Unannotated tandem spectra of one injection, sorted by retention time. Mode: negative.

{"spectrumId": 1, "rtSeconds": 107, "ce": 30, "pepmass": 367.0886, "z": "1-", "mzs": [367.089, 351.058, 96.101, 200.256], "intensities": [1000, 86, 36, 34]}

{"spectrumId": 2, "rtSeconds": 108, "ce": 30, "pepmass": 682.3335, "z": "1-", "mzs": [141.017, 440.097, 202.129, 111.309, 137.454, 290.566], "intensities": [1000, 125, 116, 108, 107, 99]}

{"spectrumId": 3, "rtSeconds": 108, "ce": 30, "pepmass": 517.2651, "mzs": [59.014, 114.731, 129.525, 297.315, 206.448, 58.098, 89.537, 58.377, 303.632, 160.112], "intensities": [1000, 625, 613, 601, 581, 563, 558, 550, 542, 516]}

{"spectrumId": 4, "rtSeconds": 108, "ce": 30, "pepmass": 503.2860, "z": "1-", "mzs": [59.014, 503.283, 125.101], "intensities": [1000, 511, 415]}

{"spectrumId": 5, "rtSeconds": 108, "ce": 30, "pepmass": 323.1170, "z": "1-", "mzs": [150.989, 70.987, 168.999, 311.223], "intensities": [1000, 44, 44, 41]}

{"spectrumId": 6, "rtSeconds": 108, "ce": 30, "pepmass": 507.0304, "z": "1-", "mzs": [284.974, 61.988, 59.014, 212.980, 349.308, 347.755], "intensities": [1000, 84, 59, 41, 39, 37]}

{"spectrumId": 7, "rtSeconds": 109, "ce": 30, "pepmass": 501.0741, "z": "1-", "mzs": [501.074, 353.038, 59.014, 284.976, 425.072, 127.077], "intensities": [1000, 662, 417, 381, 276, 198]}

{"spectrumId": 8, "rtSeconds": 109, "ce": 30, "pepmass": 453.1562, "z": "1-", "mzs": [61.988, 101.561, 108.539, 52.983, 52.938], "intensities": [1000, 774, 693, 680, 647]}

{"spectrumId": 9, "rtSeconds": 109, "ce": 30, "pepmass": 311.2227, "mzs": [311.223, 248.191], "intensities": [1000, 274]}

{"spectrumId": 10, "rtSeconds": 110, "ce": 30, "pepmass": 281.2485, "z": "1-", "mzs": [281.249, 237.186], "intensities": [1000, 6]}

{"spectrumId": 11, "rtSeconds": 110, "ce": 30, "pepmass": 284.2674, "mzs": [284.268, 151.707, 168.695, 70.394, 95.092, 85.564, 185.233, 159.649], "intensities": [1000, 105, 104, 93, 90, 90, 88, 86]}

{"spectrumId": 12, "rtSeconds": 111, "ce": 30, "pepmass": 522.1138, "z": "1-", "mzs": [61.988, 223.394, 198.828, 69.640, 105.297, 71.318, 118.456, 276.073], "intensities": [1000, 220, 220, 218, 211, 206, 204, 195]}

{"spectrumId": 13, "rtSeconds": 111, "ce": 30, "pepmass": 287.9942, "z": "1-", "mzs": [59.014, 203.974, 185.545, 103.532], "intensities": [1000, 85, 73, 70]}

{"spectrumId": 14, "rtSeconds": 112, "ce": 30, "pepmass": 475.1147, "mzs": [59.014, 277.219, 278.221, 61.989, 362.796], "intensities": [1000, 352, 310, 193, 148]}

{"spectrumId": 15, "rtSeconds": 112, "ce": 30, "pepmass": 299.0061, "mzs": [217.002, 59.014, 54.891, 282.998], "intensities": [1000, 467, 158, 154]}

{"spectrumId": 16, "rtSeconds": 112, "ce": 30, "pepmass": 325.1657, "mzs": [152.986, 150.989, 151.988, 59.014, 292.767, 151.858], "intensities": [1000, 520, 428, 367, 317, 307]}

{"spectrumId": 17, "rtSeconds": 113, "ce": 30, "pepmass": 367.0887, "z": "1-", "mzs": [367.089, 351.061, 292.889, 238.081, 364.006], "intensities": [1000, 113, 89, 86, 76]}

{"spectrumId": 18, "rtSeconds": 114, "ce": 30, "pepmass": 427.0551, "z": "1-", "mzs": [427.057, 59.014, 80.074, 146.059, 348.355, 139.023], "intensities": [1000, 327, 134, 120, 120, 118]}

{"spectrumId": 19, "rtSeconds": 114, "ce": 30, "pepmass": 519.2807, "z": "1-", "mzs": [59.014, 358.990, 83.980, 313.009, 348.870, 485.997, 300.700], "intensities": [1000, 491, 458, 409, 409, 403, 403]}

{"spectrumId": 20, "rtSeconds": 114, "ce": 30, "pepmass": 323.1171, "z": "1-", "mzs": [150.989, 323.118, 168.999, 184.861, 187.143], "intensities": [1000, 84, 46, 24, 23]}

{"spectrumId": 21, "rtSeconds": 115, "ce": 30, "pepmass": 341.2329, "mzs": [341.231, 59.014, 50.038, 58.902], "intensities": [1000, 787, 463, 451]}

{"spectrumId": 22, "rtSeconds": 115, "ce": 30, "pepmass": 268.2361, "mzs": [268.237, 199.196, 57.889, 107.613, 140.637, 97.826, 221.370], "intensities": [1000, 281, 279, 257, 255, 233, 225]}

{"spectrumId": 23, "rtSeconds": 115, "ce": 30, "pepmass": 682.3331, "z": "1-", "mzs": [141.017, 261.863, 328.337, 167.188, 82.883, 340.031], "intensities": [1000, 296, 249, 235, 231, 230]}

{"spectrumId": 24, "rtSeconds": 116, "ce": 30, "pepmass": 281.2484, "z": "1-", "mzs": [281.249, 281.182, 281.140, 281.330], "intensities": [1000, 10, 8, 7]}

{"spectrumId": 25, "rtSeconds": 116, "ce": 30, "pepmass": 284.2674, "mzs": [284.267, 59.014, 60.022, 119.994, 202.988], "intensities": [1000, 136, 109, 90, 79]}

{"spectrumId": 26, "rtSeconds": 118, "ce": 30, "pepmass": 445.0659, "mzs": [59.014, 427.056, 419.209, 429.076, 97.066, 110.980, 62.945, 117.904], "intensities": [1000, 733, 407, 390, 300, 290, 282, 279]}

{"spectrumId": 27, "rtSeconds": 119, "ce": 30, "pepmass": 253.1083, "mzs": [209.155, 171.103, 132.060], "intensities": [1000, 218, 200]}

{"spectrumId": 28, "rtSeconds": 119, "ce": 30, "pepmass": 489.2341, "mzs": [283.111, 59.014, 113.062, 61.989], "intensities": [1000, 625, 533, 523]}

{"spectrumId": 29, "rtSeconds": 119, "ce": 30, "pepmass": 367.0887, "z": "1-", "mzs": [367.090, 351.061, 54.020], "intensities": [1000, 172, 94]}

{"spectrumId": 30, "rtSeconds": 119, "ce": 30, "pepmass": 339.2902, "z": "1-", "mzs": [339.293, 59.014, 204.843, 94.126], "intensities": [1000, 122, 103, 81]}

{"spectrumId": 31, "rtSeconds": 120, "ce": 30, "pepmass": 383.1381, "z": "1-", "mzs": [59.014, 191.143, 93.887, 198.798, 133.895], "intensities": [1000, 832, 799, 753, 693]}

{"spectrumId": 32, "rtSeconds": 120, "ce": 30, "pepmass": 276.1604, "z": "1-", "mzs": [276.160, 208.911, 151.186, 68.045], "intensities": [1000, 209, 173, 157]}

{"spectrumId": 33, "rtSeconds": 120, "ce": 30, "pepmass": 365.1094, "mzs": [365.112, 155.032, 83.014, 102.077], "intensities": [1000, 305, 282, 275]}

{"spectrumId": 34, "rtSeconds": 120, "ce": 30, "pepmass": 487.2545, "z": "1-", "mzs": [59.014, 151.983, 180.560, 244.537, 109.681, 128.196, 86.984], "intensities": [1000, 507, 456, 453, 413, 409, 382]}

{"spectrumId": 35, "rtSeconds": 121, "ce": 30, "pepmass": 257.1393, "mzs": [257.141, 87.009, 155.071], "intensities": [1000, 442, 357]}

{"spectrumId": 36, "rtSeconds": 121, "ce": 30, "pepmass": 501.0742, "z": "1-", "mzs": [501.075, 353.037, 284.975, 59.014, 163.034, 425.074, 61.988, 409.377, 323.186, 143.070, 303.886, 157.914], "intensities": [1000, 571, 515, 396, 296, 206, 180, 152, 148, 145, 139, 137]}

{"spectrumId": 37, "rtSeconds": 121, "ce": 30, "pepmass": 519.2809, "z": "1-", "mzs": [59.014, 173.047, 501.077, 503.929, 114.838, 456.050, 420.123], "intensities": [1000, 528, 511, 476, 411, 396, 368]}

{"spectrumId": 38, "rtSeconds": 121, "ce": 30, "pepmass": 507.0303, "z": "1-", "mzs": [284.974, 61.988, 87.009, 118.044, 347.411, 333.861, 151.032], "intensities": [1000, 155, 107, 92, 79, 79, 77]}

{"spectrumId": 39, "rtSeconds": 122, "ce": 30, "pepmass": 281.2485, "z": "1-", "mzs": [281.249, 237.186], "intensities": [1000, 5]}

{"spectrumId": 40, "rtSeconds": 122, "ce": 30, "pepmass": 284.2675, "mzs": [284.268, 65.998, 59.014, 225.918, 116.838, 99.067], "intensities": [1000, 116, 107, 101, 79, 78]}

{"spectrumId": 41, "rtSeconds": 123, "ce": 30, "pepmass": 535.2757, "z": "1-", "mzs": [59.014, 113.061, 61.988, 310.761, 92.099], "intensities": [1000, 961, 825, 786, 633]}

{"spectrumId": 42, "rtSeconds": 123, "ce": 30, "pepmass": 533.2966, "mzs": [59.014, 61.988, 195.877, 112.983, 216.812, 108.946], "intensities": [1000, 627, 605, 601, 594, 552]}

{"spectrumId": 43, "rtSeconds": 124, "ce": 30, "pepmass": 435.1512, "mzs": [435.152, 359.012, 59.014, 189.959, 264.913, 70.938], "intensities": [1000, 190, 167, 89, 79, 66]}

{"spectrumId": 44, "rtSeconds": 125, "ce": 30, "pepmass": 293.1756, "mzs": [293.179, 59.014, 193.160, 149.955, 68.934, 72.996], "intensities": [1000, 300, 276, 156, 144, 132]}

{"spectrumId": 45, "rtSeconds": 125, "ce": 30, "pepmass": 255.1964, "mzs": [255.198, 153.017], "intensities": [1000, 37]}

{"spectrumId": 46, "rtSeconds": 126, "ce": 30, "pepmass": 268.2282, "mzs": [247.069, 159.910, 79.594, 55.784], "intensities": [1000, 956, 840, 787]}

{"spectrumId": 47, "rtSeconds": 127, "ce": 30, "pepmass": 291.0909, "mzs": [291.090, 59.014, 56.054, 57.035], "intensities": [1000, 137, 122, 103]}

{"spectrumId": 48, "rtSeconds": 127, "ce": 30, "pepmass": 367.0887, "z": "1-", "mzs": [367.088, 245.466, 54.192, 68.347], "intensities": [1000, 142, 128, 125]}

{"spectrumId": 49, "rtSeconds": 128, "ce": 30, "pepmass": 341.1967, "mzs": [167.354], "intensities": [1000]}

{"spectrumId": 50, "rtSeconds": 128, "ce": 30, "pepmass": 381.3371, "mzs": [381.340, 217.003, 61.988, 225.985, 59.014], "intensities": [1000, 885, 178, 160, 156]}

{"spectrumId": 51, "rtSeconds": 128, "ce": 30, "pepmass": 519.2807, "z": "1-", "mzs": [59.014, 61.989, 501.077, 85.026, 160.116, 375.736, 100.933, 87.009, 191.805, 301.923, 60.916], "intensities": [1000, 671, 590, 570, 562, 519, 518, 509, 463, 457, 438]}

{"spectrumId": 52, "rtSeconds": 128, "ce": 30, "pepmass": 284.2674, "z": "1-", "mzs": [284.268, 59.014, 87.009], "intensities": [1000, 192, 122]}

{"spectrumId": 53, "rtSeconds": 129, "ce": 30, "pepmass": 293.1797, "mzs": [293.179, 59.014, 193.161, 217.971, 171.794, 233.106, 162.177, 67.901, 130.877], "intensities": [1000, 192, 142, 106, 95, 93, 93, 86, 84]}

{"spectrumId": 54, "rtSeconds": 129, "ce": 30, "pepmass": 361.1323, "mzs": [361.134, 59.014, 113.061, 90.961, 51.003], "intensities": [1000, 900, 173, 159, 150]}

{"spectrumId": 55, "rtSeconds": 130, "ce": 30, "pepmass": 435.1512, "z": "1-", "mzs": [435.151, 359.013, 59.014, 419.119, 375.041, 178.184, 315.929, 369.862], "intensities": [1000, 98, 93, 60, 39, 30, 29, 27]}

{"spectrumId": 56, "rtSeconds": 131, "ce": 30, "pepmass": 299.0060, "mzs": [217.002, 87.009, 59.014, 113.061], "intensities": [1000, 488, 420, 150]}

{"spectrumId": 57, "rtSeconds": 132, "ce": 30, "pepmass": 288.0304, "mzs": [59.014, 227.974, 203.974, 61.012], "intensities": [1000, 148, 116, 48]}

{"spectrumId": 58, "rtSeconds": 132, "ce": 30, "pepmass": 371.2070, "mzs": [59.014, 371.212, 129.056, 161.883, 111.139, 197.088, 190.220], "intensities": [1000, 658, 305, 296, 284, 281, 273]}

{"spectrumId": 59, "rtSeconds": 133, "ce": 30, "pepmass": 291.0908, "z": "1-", "mzs": [291.091, 61.989, 59.014], "intensities": [1000, 51, 48]}

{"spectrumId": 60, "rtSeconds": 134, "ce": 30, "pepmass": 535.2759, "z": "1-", "mzs": [59.014, 61.988, 135.758, 89.140, 92.765], "intensities": [1000, 996, 750, 749, 746]}

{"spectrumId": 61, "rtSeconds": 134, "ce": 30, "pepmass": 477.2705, "mzs": [59.014, 61.988, 97.066, 113.061], "intensities": [1000, 540, 523, 415]}

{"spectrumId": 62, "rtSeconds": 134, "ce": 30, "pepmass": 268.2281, "mzs": [158.296, 197.561, 117.672, 104.832, 140.214, 76.931, 74.352, 96.083], "intensities": [1000, 949, 894, 872, 800, 787, 767, 760]}

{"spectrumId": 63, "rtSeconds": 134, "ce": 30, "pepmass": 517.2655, "mzs": [61.988, 59.014, 66.071, 73.938, 372.972, 259.294, 173.045, 440.422, 418.329], "intensities": [1000, 913, 381, 333, 323, 317, 316, 315, 294]}

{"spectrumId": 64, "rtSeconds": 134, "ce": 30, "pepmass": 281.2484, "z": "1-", "mzs": [281.249, 281.182, 281.331, 281.141], "intensities": [1000, 10, 7, 6]}

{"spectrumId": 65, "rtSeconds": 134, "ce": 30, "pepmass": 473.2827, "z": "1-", "mzs": [473.283, 59.014, 87.009, 85.925, 280.198], "intensities": [1000, 150, 32, 28, 25]}

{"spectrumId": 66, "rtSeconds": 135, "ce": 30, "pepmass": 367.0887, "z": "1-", "mzs": [367.089, 291.091, 351.058, 88.885, 336.039], "intensities": [1000, 85, 85, 64, 61]}

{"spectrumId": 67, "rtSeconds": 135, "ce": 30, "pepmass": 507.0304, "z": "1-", "mzs": [284.974, 61.988, 121.029, 87.008], "intensities": [1000, 82, 55, 50]}

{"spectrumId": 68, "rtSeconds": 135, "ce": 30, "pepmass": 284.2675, "mzs": [284.267, 229.166, 85.036, 138.038], "intensities": [1000, 78, 74, 72]}

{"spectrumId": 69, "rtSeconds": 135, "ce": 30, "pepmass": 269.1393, "mzs": [72.903], "intensities": [1000]}

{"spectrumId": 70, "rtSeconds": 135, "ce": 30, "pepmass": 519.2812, "mzs": [59.014, 61.988, 57.034, 501.066, 90.867], "intensities": [1000, 765, 644, 462, 440]}

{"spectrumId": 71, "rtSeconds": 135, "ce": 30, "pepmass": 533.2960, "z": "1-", "mzs": [59.014, 61.988, 234.071, 97.065, 169.045, 496.986, 131.147, 87.975], "intensities": [1000, 886, 860, 851, 732, 715, 683, 645]}

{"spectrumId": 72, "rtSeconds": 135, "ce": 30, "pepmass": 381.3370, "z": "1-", "mzs": [217.004, 61.988, 143.851, 55.909], "intensities": [1000, 505, 243, 213]}

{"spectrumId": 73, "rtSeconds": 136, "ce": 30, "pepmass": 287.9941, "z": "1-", "mzs": [59.014, 227.974, 203.974, 228.981], "intensities": [1000, 177, 95, 80]}

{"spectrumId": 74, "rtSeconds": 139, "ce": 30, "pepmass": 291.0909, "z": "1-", "mzs": [291.091, 59.014, 61.988, 153.879, 53.892, 225.008], "intensities": [1000, 45, 35, 32, 28, 27]}

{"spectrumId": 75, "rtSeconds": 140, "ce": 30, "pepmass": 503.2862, "mzs": [59.014, 289.665, 364.214, 64.308, 211.729], "intensities": [1000, 395, 373, 367, 365]}

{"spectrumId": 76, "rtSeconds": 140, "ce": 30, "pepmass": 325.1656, "mzs": [206.122, 95.860, 281.247, 252.316], "intensities": [1000, 977, 969, 924]}

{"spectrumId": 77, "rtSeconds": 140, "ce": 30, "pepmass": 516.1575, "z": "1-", "mzs": [61.988, 121.630, 195.286, 54.771, 425.966, 334.279, 195.580], "intensities": [1000, 297, 266, 259, 220, 217, 204]}

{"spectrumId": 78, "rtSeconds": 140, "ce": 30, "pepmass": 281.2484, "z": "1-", "mzs": [281.249, 281.182, 281.331, 281.141, 281.165], "intensities": [1000, 11, 7, 6, 6]}

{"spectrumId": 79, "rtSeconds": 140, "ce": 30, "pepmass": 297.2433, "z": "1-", "mzs": [297.243, 121.030], "intensities": [1000, 34]}

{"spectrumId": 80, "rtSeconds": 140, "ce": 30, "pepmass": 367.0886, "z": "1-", "mzs": [367.089, 351.059, 87.009, 337.099], "intensities": [1000, 88, 41, 40]}

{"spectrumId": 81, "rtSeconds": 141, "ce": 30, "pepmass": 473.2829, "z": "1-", "mzs": [473.282, 59.014, 87.009, 52.587, 319.477, 79.392, 75.466], "intensities": [1000, 202, 67, 48, 47, 45, 41]}

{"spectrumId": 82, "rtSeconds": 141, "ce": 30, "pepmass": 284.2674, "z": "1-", "mzs": [284.268, 59.014, 140.085, 66.017, 89.049, 84.928, 100.876], "intensities": [1000, 251, 98, 97, 91, 90, 87]}

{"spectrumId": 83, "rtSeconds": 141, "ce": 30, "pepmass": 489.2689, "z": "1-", "mzs": [489.269, 283.112, 59.014, 87.009, 61.988, 470.063, 431.362, 245.773, 372.221, 463.659], "intensities": [1000, 748, 582, 397, 276, 256, 248, 239, 230, 217]}

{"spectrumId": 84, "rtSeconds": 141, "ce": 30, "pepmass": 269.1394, "mzs": [224.814], "intensities": [1000]}

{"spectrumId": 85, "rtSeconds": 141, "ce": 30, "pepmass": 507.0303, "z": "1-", "mzs": [284.974, 61.989, 59.014, 344.971, 504.189, 66.941, 141.850], "intensities": [1000, 351, 189, 169, 165, 147, 140]}

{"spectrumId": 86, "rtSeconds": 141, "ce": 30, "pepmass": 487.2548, "mzs": [59.014, 134.299, 53.243, 72.122, 81.895], "intensities": [1000, 710, 691, 650, 576]}

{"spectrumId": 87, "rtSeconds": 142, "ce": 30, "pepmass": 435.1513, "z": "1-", "mzs": [59.014, 435.151, 373.045, 110.967, 305.742, 99.046], "intensities": [1000, 869, 397, 370, 368, 356]}

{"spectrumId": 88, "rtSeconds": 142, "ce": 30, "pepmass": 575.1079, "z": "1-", "mzs": [284.977, 353.038, 240.744, 150.629, 79.433, 72.154], "intensities": [1000, 604, 224, 217, 214, 207]}

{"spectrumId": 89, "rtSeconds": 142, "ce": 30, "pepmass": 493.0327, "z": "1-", "mzs": [59.014, 61.988, 82.891, 433.014, 202.160, 112.986, 410.811, 284.975, 57.035, 317.226], "intensities": [1000, 390, 378, 360, 359, 350, 338, 336, 335, 290]}

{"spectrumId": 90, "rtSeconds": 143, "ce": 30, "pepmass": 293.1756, "mzs": [293.174, 71.060, 193.160], "intensities": [1000, 736, 664]}

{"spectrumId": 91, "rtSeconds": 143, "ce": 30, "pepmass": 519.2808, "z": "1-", "mzs": [501.075, 97.066, 59.014, 111.045], "intensities": [1000, 572, 542, 434]}

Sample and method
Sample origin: Caenorhabditis elegans
Acquired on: Thermo Orbitrap ID-X Tribrid
This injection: time: day 1 adult; method: negative mode lipidomics, C18; material: whole worms (day 1 adults); medium: NGM plates with OP50, 51 mM NaCl; genotype: osm-8(dr170) mutant; sample source: C.Elegans tissue
Project: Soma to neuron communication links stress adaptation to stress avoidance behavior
